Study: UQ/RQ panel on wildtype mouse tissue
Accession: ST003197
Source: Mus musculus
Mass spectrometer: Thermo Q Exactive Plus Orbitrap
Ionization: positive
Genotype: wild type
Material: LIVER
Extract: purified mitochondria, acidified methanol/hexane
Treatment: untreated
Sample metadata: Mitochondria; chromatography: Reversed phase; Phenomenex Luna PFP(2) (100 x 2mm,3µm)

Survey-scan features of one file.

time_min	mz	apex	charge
4.13	648.4	7.9e4	1
4.13	610.6	7.6e4	-
4.13	906.6	6.6e4	-
4.13	878.5	4.7e4	1
4.13	676.4	4.4e4	-
4.13	717.6	4.3e4	-
4.13	731.5	2.5e4	-
4.13	614.7	2.4e4	-
4.14	685.4	7.7e4	-
4.14	686.5	7.2e4	-
4.14	776.6	2.5e4	1
4.14	775.6	2.1e4	-
4.14	639.4	1.4e4	-
4.14	862.6	1.4e4	-
4.15	613.5	2.7e4	-
4.15	622.4	2.1e4	-
4.16	628.2	9.2e4	-
4.16	751.6	6.4e4	-
4.16	606.5	6.2e4	1
4.16	870.5	5.7e4	1
4.16	702.5	5.4e4	1
4.16	752.1	4.6e4	1
4.16	795.4	3.4e4	-
4.16	626.5	3.0e4	-
4.16	640.5	2.9e4	-
4.16	654.5	2.9e4	-
4.16	737.5	2.7e4	-
4.16	611.3	2.6e4	-
4.16	909.7	2.2e4	-
4.16	858.5	2.1e4	1
4.16	637.4	1.9e4	-
4.16	874.8	1.7e4	-
4.17	688.5	8.4e4	-
4.17	744.6	6.6e4	-
4.17	601.5	5.9e4	1
4.17	642.4	5.2e4	1
4.17	608.5	3.5e4	1
4.17	883.7	2.2e4	-
4.17	833.6	2.1e4	-
4.17	860.6	2.1e4	-
4.17	910.7	2.0e4	1
4.17	865.6	1.8e4	-
4.17	727.5	1.7e4	-
4.18	686.5	9.7e4	1
4.18	935.6	8.5e4	-
4.18	700.6	7.8e4	-
4.18	600.5	6.9e4	-
4.18	658.5	5.9e4	-
4.18	723.0	5.6e4	1
4.18	665.0	4.7e4	-
4.18	670.5	4.7e4	-
4.18	781.1	4.3e4	1
4.18	645.5	4.0e4	1
4.18	715.5	3.7e4	-
4.18	776.6	3.7e4	1
4.18	810.1	3.5e4	-
4.18	704.5	3.4e4	-
4.18	631.4	3.1e4	-
4.18	839.6	3.0e4	-
4.18	696.5	2.9e4	-
4.18	605.4	2.7e4	-
4.18	638.5	2.4e4	-
4.18	737.0	2.3e4	-
4.18	604.5	2.1e4	-
4.18	687.4	1.9e4	-
4.18	962.7	1.4e4	-
4.18	938.7	1.4e4	-
4.18	606.0	1.3e4	-
4.18	937.7	1.3e4	-
4.18	695.0	1.3e4	-
4.19	642.5	1.0e5	1
4.19	707.0	8.2e4	1
4.19	635.5	7.3e4	1
4.19	798.6	3.4e4	-
4.19	668.5	3.3e4	-
4.19	839.1	3.0e4	1
4.19	868.1	2.4e4	-
4.19	897.2	2.2e4	-
4.19	795.1	1.8e4	-
4.19	930.7	1.7e4	-
4.19	923.7	1.5e4	-
4.19	806.6	1.5e4	-
4.20	780.6	6.5e4	-
4.20	744.6	5.5e4	-
4.20	607.0	4.1e4	-
4.20	617.5	3.4e4	-
4.20	624.5	2.5e4	1
4.20	956.7	2.4e4	-
4.20	939.5	2.3e4	-
4.20	650.0	1.6e4	-
4.20	664.0	1.5e4	-
4.21	612.5	7.3e4	1
4.21	681.5	6.8e4	1
4.21	654.5	4.9e4	1
4.21	636.0	4.7e4	-
4.21	684.6	4.1e4	-
4.21	743.6	3.1e4	-
4.21	936.6	2.8e4	-
4.21	671.5	2.6e4	-
4.21	841.6	2.3e4	-
